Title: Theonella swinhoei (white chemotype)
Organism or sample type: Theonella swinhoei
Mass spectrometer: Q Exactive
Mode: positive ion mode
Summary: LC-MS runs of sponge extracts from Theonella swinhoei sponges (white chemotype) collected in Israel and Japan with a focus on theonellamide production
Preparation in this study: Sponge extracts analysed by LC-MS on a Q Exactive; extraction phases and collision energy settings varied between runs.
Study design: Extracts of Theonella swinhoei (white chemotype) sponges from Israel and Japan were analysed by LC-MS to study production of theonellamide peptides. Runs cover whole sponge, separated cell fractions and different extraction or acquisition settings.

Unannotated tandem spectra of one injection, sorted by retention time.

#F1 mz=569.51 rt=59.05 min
strong (>30%): 227.2005 313.2732 551.4996
medium (5-30%): 123.1171 137.1325 151.1480 157.1222 165.1639 175.1329 270.2789 298.3094 299.2575 311.2581 314.2767 325.2729 327.2886 550.5587 552.5042

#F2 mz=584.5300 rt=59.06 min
strong (>30%): 227.2003 313.2733 551.5032
medium (5-30%): 123.1171 137.1326 151.1482 228.2038 299.2578 311.2579 314.2766 325.2730 326.2763 327.2885 549.4880 550.4899 565.5184
weak (<5%): 165.1639 175.1329

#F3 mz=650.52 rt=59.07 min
strong (>30%): 135.1168 157.1223 175.1329 177.1634 233.1743 259.2417 363.2884 391.2834 392.2871 650.5231
medium (5-30%): 149.1326 163.1480 227.2003 260.2451 261.2569 269.2255 364.2937 393.2974

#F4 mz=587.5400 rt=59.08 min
strong (>30%): 313.2733 551.5033 552.5065
medium (5-30%): 123.1170 137.1324 151.1481 175.1329 227.2005 228.2036 299.2577 314.2767 327.2889 553.5110
weak (<5%): 221.2263 257.2480 300.2604 315.2807 550.4920

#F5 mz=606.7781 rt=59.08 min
strong (>30%): 175.1330 294.2788
medium (5-30%): 133.0858 135.1169 149.0234 157.1224 159.1377 176.1364 227.2006 233.1746 276.2685 278.2843 290.2837 292.2993 295.2817 304.3014 325.2729 327.2877

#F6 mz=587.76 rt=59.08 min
strong (>30%): 313.2733 551.5032 552.5066
medium (5-30%): 123.1171 137.1324 151.1481 175.1328 227.2008 299.2577 314.2766 327.2881 553.5091
weak (<5%): 157.1222 165.1636 228.2034 257.2469 300.2612 315.2804

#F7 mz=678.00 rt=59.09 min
strong (>30%): 175.1329 495.2654 551.3287
medium (5-30%): 149.0233 157.1223 159.1383 171.1380 176.1364 227.2002 233.1745 288.2897 439.2023 563.3746 565.3433 607.3938 621.4146
weak (<5%): 173.1172 291.2176

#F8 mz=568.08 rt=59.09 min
strong (>30%): 227.2004 313.2733 551.5016
medium (5-30%): 123.1171 137.1325 151.1482 175.1329 257.2467 298.3102 299.2578 311.2572 312.2899 314.2768 325.2728 327.2883 549.4866 550.5573 552.5063

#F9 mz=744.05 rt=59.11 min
strong (>30%): 168.0784 175.1330 184.0734 299.0614
medium (5-30%): 157.1224 167.0556 225.0427 227.2004 233.1746 239.0946 285.0090 300.0623 301.0593 355.0694 359.0285 360.0292 413.2659 564.5715

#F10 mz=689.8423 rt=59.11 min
strong (>30%): 149.0234 157.1223 175.1330 227.2004 233.1746
medium (5-30%): 159.1384 167.0345 168.0786 176.1362 255.2321 291.2155 363.2889 364.2927 365.3021 389.2513 413.2670 509.2813 551.5035

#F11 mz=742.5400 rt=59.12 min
strong (>30%): 157.1224 168.0784 175.1330 227.2005 233.1746 299.0615 300.0618 359.0282 413.2661
medium (5-30%): 167.0555 184.0733 225.0429 239.0948 285.0093 301.0589 344.9758 355.0694 360.0280

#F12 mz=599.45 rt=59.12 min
strong (>30%): 313.2735 325.2735 327.2891 565.5192
medium (5-30%): 137.1325 151.1481 157.1224 165.1638 175.1331 233.1748 255.2320 299.2569 314.2766 326.2772 328.2930 563.5037 564.5073 566.5227

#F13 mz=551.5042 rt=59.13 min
strong (>30%): 57.0707 59.0500 69.0707 71.0863 81.0705 83.0862 95.0861 109.1016
medium (5-30%): 55.0551 57.0343 67.0550 85.1019 87.0448 97.1017 99.0810 115.0756 117.0913 123.1171

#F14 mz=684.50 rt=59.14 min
strong (>30%): 175.1331 177.1639 259.2419 261.2575 363.2892
medium (5-30%): 149.0235 151.1482 165.1639 179.1796 189.1638 205.1952 233.1751 260.2456 361.2736 364.2925 555.3970 556.4012 649.5181

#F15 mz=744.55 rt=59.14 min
strong (>30%): 184.0734
medium (5-30%): 157.1224 168.0784 175.1330 227.2006 233.1745 299.0617 300.0622 359.0280 413.2660
weak (<5%): 167.0559 225.0432 285.0090 301.0594 355.0699 360.0284 361.0258 564.5706

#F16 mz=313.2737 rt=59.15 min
strong (>30%): 57.0344 57.0708 69.0707 71.0863 81.0705 83.0862 85.1018 91.0548 95.0862 109.1016
medium (5-30%): 55.0551 67.0550 89.0603 97.1017 121.0654 123.1172 149.0233 313.2743

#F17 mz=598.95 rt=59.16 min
strong (>30%): 313.2733 325.2733 327.2890 565.5190
medium (5-30%): 137.1326 157.1222 175.1331 233.1749 255.2315 278.2837 292.3001 299.2582 301.0585 314.2777 326.2760 354.3367 563.5031 564.5081

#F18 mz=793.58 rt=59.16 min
strong (>30%): 175.1329 184.0733 233.1747
medium (5-30%): 168.0786 176.1367 185.0768 197.0806 225.0427 227.2000 234.1777 291.2161 299.0614 307.2629 516.3887
weak (<5%): 173.0596 252.1449 679.4583 737.5090

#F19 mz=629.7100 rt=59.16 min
strong (>30%): 227.2005
medium (5-30%): 149.0233 157.1225 175.1330 228.2039 233.1744 313.2733
weak (<5%): 133.0858 159.1382

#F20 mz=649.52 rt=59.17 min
strong (>30%): 135.1170 175.1331 259.2420 363.2890 391.2844 649.5193
medium (5-30%): 149.0234 149.1324 157.1224 177.1642 189.1634 191.1794 233.1747 260.2454 261.2570 364.2929 392.2877 393.2967

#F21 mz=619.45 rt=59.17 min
strong (>30%): 157.1224 175.1330 233.1746
medium (5-30%): 133.0860 149.0232 158.1258 159.1383 173.1170 176.1363 227.2005 251.1838 291.2166 354.3358 383.0865 439.1492 447.2909 509.2271 565.2898

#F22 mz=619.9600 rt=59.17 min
strong (>30%): 157.1224 175.1331 233.1744
medium (5-30%): 133.0862 135.1172 149.0235 159.1377 176.1358 227.1999 291.2160 354.3368 383.0845 439.1500 505.3336 509.2275 563.3747 565.2882
weak (<5%): 313.2719

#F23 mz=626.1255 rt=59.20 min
strong (>30%): 227.2005
medium (5-30%): 149.0234 157.1224 175.1330 233.1749
weak (<5%): 133.0864 159.1380 167.0339 176.1363 255.2318 283.2627 291.2165 299.0619 309.2272 327.2890 367.2682 505.3333 621.4185

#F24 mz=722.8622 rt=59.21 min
strong (>30%): 157.1225 175.1330 184.0734 233.1747 460.3995 472.3996
medium (5-30%): 159.1380 176.1364 199.1696 227.2002 291.2129 297.2581 307.2633 363.2903 461.4040 473.4036 474.4158 495.2651

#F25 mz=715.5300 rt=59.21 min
strong (>30%): 175.1330 227.2005
medium (5-30%): 149.0233 157.1224 159.1379 176.1365 228.2039 233.1748 291.2156 460.3993 461.4018 474.4164 475.4196 476.4189 713.6479
weak (<5%): 234.1781 505.3344 712.6410

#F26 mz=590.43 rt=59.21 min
strong (>30%): 175.1332 233.1743 299.2579 313.2739 314.2771 315.2802 325.2725 552.5032 553.5111
medium (5-30%): 175.1483 176.1361 278.2840 290.2841 304.3006 310.3097 326.2766 413.2649 554.5109

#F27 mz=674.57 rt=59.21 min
strong (>30%): 149.0233 175.1330 227.2004
medium (5-30%): 143.0855 145.1012 157.1012 157.1222 159.1169 159.1378 169.1012 171.1168 185.1323 228.2041 233.1747 255.2675 293.2256 385.2716 399.2885

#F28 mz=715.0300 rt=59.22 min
strong (>30%): 175.1330 227.2005 474.4161 712.6452
medium (5-30%): 149.0232 157.1225 159.1379 176.1362 233.1749 234.1779 251.1852 309.2263 447.2920 460.3998 461.4033 475.4197 476.4222 621.4153

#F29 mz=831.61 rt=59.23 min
strong (>30%): 175.1330 233.1745 264.2686 278.2839 309.2787 310.2815
medium (5-30%): 184.0730 225.0428 227.2004 279.2877 283.2624 285.0089 299.0609 307.2627 311.2855 355.0690 359.0274 413.2646

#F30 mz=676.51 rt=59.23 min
strong (>30%): 157.1222 175.1328 233.1746
medium (5-30%): 145.1014 149.0230 159.1376 176.1363 227.2005 255.2680 367.2696 399.2889 505.3318 621.4131
weak (<5%): 157.1016 171.1161 228.2044 309.2277 447.2931

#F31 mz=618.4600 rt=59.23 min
strong (>30%): 157.1222 175.1329 233.1741
medium (5-30%): 133.0860 149.0235 176.1362 227.2004 291.2162 313.2732 354.3359
weak (<5%): 133.1014 135.1173 137.1069 158.1258 159.1377 234.1774 251.1853 367.2682

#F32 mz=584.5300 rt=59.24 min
strong (>30%): 227.2004 313.2733 551.5031
medium (5-30%): 123.1171 137.1325 151.1483 175.1330 228.2038 299.2578 311.2574 314.2762 325.2734 327.2886 549.4880 550.4914
weak (<5%): 300.2611 326.2765 565.5164

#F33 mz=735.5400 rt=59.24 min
strong (>30%): 175.1330 184.0734
medium (5-30%): 157.1224 174.9924 185.0771 227.2004 233.1748 255.2320
weak (<5%): 159.1379 167.0340 176.1360 250.9996 291.2159 300.2876 313.2728 551.5027 563.3759 622.6133

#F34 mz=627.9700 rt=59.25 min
strong (>30%): 227.2003
medium (5-30%): 149.0232 157.1223 175.1327 228.2039 233.1743
weak (<5%): 133.0861 313.2729 355.0707

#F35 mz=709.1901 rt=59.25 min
strong (>30%): 157.1223 175.1329 227.2005 233.1744 460.4000
medium (5-30%): 149.0235 159.1379 176.1362 184.0735 199.1694 228.2038 234.1774 251.1841 291.2159 309.2264 461.4041 472.4021 474.4161

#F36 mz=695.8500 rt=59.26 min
strong (>30%): 149.0234 157.1223 175.1329 225.0428 233.1746 239.0948 299.0615
medium (5-30%): 149.0446 157.0863 159.1381 167.0556 171.1381 176.1363 221.0840 227.0218 227.2002 413.2643 563.3741

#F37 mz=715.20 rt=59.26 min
strong (>30%): 175.1329 227.2004 474.4155
medium (5-30%): 149.0232 157.1223 159.1380 176.1371 228.2040 233.1745 291.2170 367.2720 447.2936 460.3996 461.4051 475.4196 505.3336 712.6428 713.6468

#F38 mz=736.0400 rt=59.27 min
strong (>30%): 175.1330 184.0734
medium (5-30%): 157.1224 174.9922 185.0771 227.2004 233.1746 255.2322
weak (<5%): 167.0341 176.1367 291.2162 300.2903 307.2636 313.2724 563.3752 621.4173 622.6162 679.4598

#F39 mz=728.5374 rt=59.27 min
strong (>30%): 175.1330 474.4159 475.4191 726.6586
medium (5-30%): 157.1223 159.1380 167.0338 168.0784 176.1363 184.0732 227.2004 233.1748 236.1491 255.2317 291.2157 299.0607 476.4219 502.4100

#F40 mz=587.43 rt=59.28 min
strong (>30%): 313.2733 551.5031
medium (5-30%): 123.1170 137.1325 175.1328 227.2003 228.2038 299.2578 314.2766 327.2890 550.4916 552.5058 553.5108
weak (<5%): 151.1481 157.1225 165.1639 257.2472 300.2610

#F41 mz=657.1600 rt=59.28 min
strong (>30%): 157.1223 175.1329 227.2005 233.1746 294.2792
medium (5-30%): 149.0234 159.1379 176.1365 228.2036 291.2153 295.2826 313.2748 447.2918 487.3293 543.3967 544.3989 563.3755 621.4182

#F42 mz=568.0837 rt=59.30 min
strong (>30%): 227.2004 313.2732 551.5020
medium (5-30%): 123.1170 137.1325 151.1481 157.1223 175.1329 228.2038 257.2469 299.2576 311.2576 314.2765 325.2735 327.2888 549.4861 550.4863 552.5056

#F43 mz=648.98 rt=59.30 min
strong (>30%): 135.1168 175.1330 259.2419 363.2889 391.2838
medium (5-30%): 145.0496 149.0235 149.1327 157.1222 163.1481 177.1639 227.1999 233.1746 260.2460 261.2575 269.2260 364.2927 392.2859

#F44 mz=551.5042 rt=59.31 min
strong (>30%): 57.0708 59.0500 69.0707 71.0863 81.0705 83.0862 95.0861 109.1016
medium (5-30%): 55.0551 57.0344 67.0550 85.1017 87.0447 97.1017 111.1172 115.0757 117.0913 123.1172

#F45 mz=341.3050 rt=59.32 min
strong (>30%): 57.0708 69.0706 71.0863 81.0705 83.0862 85.1018 95.0860 97.1017
medium (5-30%): 55.0551 57.0344 67.0550 87.0448 89.0603 109.1016 111.1173 121.1014 123.1173 135.1171

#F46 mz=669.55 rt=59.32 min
strong (>30%): 177.1638 259.2419 363.2890 364.2925
medium (5-30%): 151.1482 165.1640 175.1331 179.1797 189.1638 191.1794 205.1952 260.2452 261.2574 285.0093 361.2732 365.3004 555.3954 556.3993

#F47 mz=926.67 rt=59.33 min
strong (>30%): 282.2791 296.2946 300.2895 314.3051 666.6396 667.6428
medium (5-30%): 264.2681 265.2502 278.2838 279.2640 283.2828 297.2986 301.2934 315.3082 648.6290 649.6319 668.6480
weak (<5%): 630.6193

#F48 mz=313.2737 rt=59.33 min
strong (>30%): 57.0707 69.0706 71.0863 81.0705 83.0861 85.1018 91.0548 95.0861
medium (5-30%): 55.0551 57.0344 67.0549 89.0603 97.1018 109.1015 121.0651 149.0233 225.0430 313.2734

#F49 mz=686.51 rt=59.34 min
strong (>30%): 177.1637 259.2418 261.2575 363.2887 364.2917
medium (5-30%): 149.0235 149.1326 151.1480 165.1637 175.1328 179.1797 189.1637 191.1793 205.1950 260.2449 361.2734 555.3964 649.5170

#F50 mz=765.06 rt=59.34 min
strong (>30%): 184.0733
medium (5-30%): 167.0337 175.1329 185.0769 227.2003 233.1746
weak (<5%): 159.1166 159.1380 176.1364 177.1629 225.0425 247.2058 255.2316 283.2631 299.0605 307.2636 393.2977 590.6613

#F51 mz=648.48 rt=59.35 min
strong (>30%): 135.1168 175.1329 259.2417 363.2888 391.2838
medium (5-30%): 145.0496 149.0236 149.1326 157.1221 177.1638 189.1637 191.1794 233.1746 260.2450 261.2574 269.2265 364.2900 392.2873

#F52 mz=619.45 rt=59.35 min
strong (>30%): 175.1330 233.1743
medium (5-30%): 173.1174 176.1360 227.2008 234.1775 251.1851 291.2153 304.3001 309.2262 354.3363 367.2682 383.0852 439.1489 565.2888
weak (<5%): 447.2915 509.2271 563.3768

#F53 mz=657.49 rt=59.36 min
strong (>30%): 157.1223 175.1329 227.2003 233.1745
medium (5-30%): 159.1380 173.1325 176.1362 228.2041 291.2155 294.2792 295.2820 313.2729 447.2924 543.3953 544.4000 621.4187
weak (<5%): 389.2488 505.3339

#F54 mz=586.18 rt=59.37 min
strong (>30%): 227.2004 313.2734 551.5031
medium (5-30%): 123.1171 137.1325 151.1477 175.1327 228.2037 299.2577 311.2583 314.2767 325.2736 327.2895 549.4877 550.4915 552.5061
weak (<5%): 300.2615 553.5076

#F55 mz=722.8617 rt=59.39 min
strong (>30%): 157.1223 175.1329 184.0734 233.1746 472.3998
medium (5-30%): 159.1380 171.1378 176.1364 185.0774 199.1691 227.2003 297.2578 299.0619 307.2628 460.3993 474.4178 486.4157 495.2650

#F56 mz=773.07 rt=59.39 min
strong (>30%): 184.0734
medium (5-30%): 175.1330 233.1746 299.0614 355.0692 413.2662
weak (<5%): 168.0783 176.1361 185.0771 191.1429 225.0426 285.0095 291.2151 301.1400 307.2619 359.0272 383.2044 414.2675

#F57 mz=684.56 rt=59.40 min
strong (>30%): 177.1637 259.2419 261.2575 363.2890
medium (5-30%): 151.1482 165.1638 175.1331 179.1797 189.1638 205.1950 225.0430 239.0946 260.2454 361.2732 364.2927 555.3953 649.5182 650.5222

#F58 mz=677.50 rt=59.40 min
strong (>30%): 157.1222 175.1329 233.1747
medium (5-30%): 149.0233 159.1379 176.1364 223.0639 225.0419 227.2004 251.1854 288.2891 299.0612 309.2270 563.3768
weak (<5%): 278.2851 425.3087 505.3328 621.4172

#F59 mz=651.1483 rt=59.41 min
strong (>30%): 135.1168 175.1328 259.2416 363.2888 391.2837 649.5188
medium (5-30%): 149.1325 151.1482 157.1222 177.1636 233.1744 260.2453 261.2574 269.2252 364.2918 392.2872 393.2915 541.3810

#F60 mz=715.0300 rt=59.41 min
strong (>30%): 175.1328 227.2004 233.1745 474.4167
medium (5-30%): 149.0235 157.1223 176.1363 228.2032 291.2153 363.2880 460.3978 461.4019 462.4068 475.4188 679.4565 712.6443
weak (<5%): 159.1378 299.0613
